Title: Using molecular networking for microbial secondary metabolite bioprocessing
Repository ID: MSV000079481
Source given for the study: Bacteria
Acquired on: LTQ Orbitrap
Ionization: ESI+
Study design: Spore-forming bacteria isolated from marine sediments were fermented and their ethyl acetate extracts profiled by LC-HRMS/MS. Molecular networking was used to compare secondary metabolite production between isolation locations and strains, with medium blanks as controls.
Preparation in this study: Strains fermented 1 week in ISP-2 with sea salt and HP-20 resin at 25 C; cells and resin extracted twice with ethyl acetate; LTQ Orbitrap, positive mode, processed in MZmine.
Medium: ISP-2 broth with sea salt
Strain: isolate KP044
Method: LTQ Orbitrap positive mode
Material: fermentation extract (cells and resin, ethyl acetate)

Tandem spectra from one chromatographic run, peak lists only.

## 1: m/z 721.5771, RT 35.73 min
1. 199.1707	5
2. 204.1870	4
3. 252.0754	6
4. 272.1289	3
5. 272.7089	5
6. 273.0502	5
7. 273.8176	7
8. 274.1675	4
9. 284.0775	5
10. 329.2446	5
11. 397.2733	100
12. 398.2767	19
13. 448.1316	6
14. 461.2898	3
15. 466.8279	3
16. 521.9174	3
17. 532.2371	3
18. 550.1070	3
19. 603.1122	3
20. 636.1308	3
21. 645.3190	6

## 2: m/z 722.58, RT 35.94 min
1. 199.1849	3
2. 252.0927	5
3. 264.1024	4
4. 273.8175	26
5. 329.2635	6
6. 397.2733	100
7. 398.2766	20
8. 448.1694	3
9. 645.3583	7

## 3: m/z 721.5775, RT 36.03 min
1. 199.1830	3
2. 204.1853	4
3. 264.1025	4
4. 273.8175	25
5. 284.0779	5
6. 329.2607	5
7. 397.2736	100
8. 398.2764	20
9. 645.3512	5
10. 651.9824	3

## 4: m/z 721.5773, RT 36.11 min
1. 204.1867	4
2. 252.0885	3
3. 264.1039	4
4. 273.8172	23
5. 284.0776	4
6. 329.2586	3
7. 397.2731	100
8. 398.2769	17
9. 645.3450	5

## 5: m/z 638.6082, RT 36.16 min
1. 199.1857	4
2. 199.1909	4
3. 204.1891	5
4. 264.1030	5
5. 264.1906	4
6. 264.2011	4
7. 265.7604	4
8. 273.8171	39
9. 279.8639	3
10. 283.2620	80
11. 284.0780	6
12. 284.2659	11
13. 311.2933	100
14. 312.2966	17
15. 318.2708	3
16. 329.2649	5
17. 334.9070	5
18. 373.1564	4
19. 387.7701	4
20. 448.1677	5
21. 478.6643	3
22. 497.0226	3
23. 510.3502	4
24. 580.3862	3
25. 581.3654	4
26. 584.4598	3

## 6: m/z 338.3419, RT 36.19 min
1. 84.9323	4
2. 99.8848	5
3. 107.9242	4
4. 111.1114	5
5. 123.1196	4
6. 135.0836	4
7. 136.1267	4
8. 186.9021	5
9. 186.9355	4
10. 197.9992	4
11. 199.1883	5
12. 204.1853	7
13. 236.8788	4
14. 239.1364	5
15. 252.0981	7
16. 264.1029	8
17. 265.7746	5
18. 268.2621	5
19. 273.8171	43
20. 283.8850	4
21. 284.0770	9
22. 303.3033	63
23. 304.3071	13
24. 321.3137	100
25. 322.3172	18
26. 329.2291	5
27. 329.2697	8
28. 329.3040	5

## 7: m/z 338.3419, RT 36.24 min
1. 149.1324	4
2. 163.1479	3
3. 191.1787	5
4. 198.1846	4
5. 199.1811	4
6. 204.1874	4
7. 205.1934	3
8. 226.2159	4
9. 240.2310	6
10. 252.0898	4
11. 254.2471	6
12. 268.2627	6
13. 273.8174	22
14. 282.2768	5
15. 284.0778	4
16. 303.3035	61
17. 304.3074	9
18. 321.3139	100
19. 322.3176	15
20. 329.2593	3

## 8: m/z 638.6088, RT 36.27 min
1. 190.8713	3
2. 204.1888	5
3. 264.1044	4
4. 273.8172	30
5. 283.2620	81
6. 284.2653	10
7. 311.2935	100
8. 312.2973	13
9. 329.2601	6
10. 402.7135	4
11. 448.1577	5
12. 504.8988	3

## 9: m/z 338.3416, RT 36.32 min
1. 149.1324	4
2. 184.1689	4
3. 212.2003	4
4. 226.2156	4
5. 240.2315	5
6. 254.2472	5
7. 268.2626	6
8. 273.8174	11
9. 282.2784	4
10. 303.3037	62
11. 304.3070	5
12. 321.3141	100
13. 322.3185	6

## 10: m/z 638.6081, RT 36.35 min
1. 199.1620	4
2. 212.9682	3
3. 217.1723	3
4. 227.1382	3
5. 249.1255	4
6. 256.9497	3
7. 268.7602	3
8. 273.8177	37
9. 283.2625	78
10. 284.0769	5
11. 284.2655	8
12. 309.0898	4
13. 311.2938	100
14. 312.2967	13
15. 329.2526	5
16. 331.3861	3
17. 373.1765	5
18. 379.8704	4
19. 399.4068	5
20. 408.1264	4
21. 419.5002	3
22. 426.8416	3
23. 432.7616	3
24. 434.2567	3
25. 448.1504	5
26. 511.2694	4
27. 528.3126	4
28. 582.6406	4

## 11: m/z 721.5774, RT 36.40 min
1. 199.1767	3
2. 252.0842	4
3. 264.1035	4
4. 273.8177	29
5. 284.0794	5
6. 329.2508	4
7. 387.9070	3
8. 397.2738	100
9. 398.2769	15
10. 448.1478	5
11. 577.5895	4
12. 645.3309	6
13. 651.8480	3

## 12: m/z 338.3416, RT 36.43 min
1. 149.1325	3
2. 163.1484	3
3. 184.1692	4
4. 198.1855	4
5. 212.2005	6
6. 226.2163	5
7. 240.2317	6
8. 254.2478	5
9. 268.2634	6
10. 273.8174	18
11. 282.2784	4
12. 303.3041	68
13. 304.3076	17
14. 321.3145	100
15. 322.3178	27
16. 329.2529	3
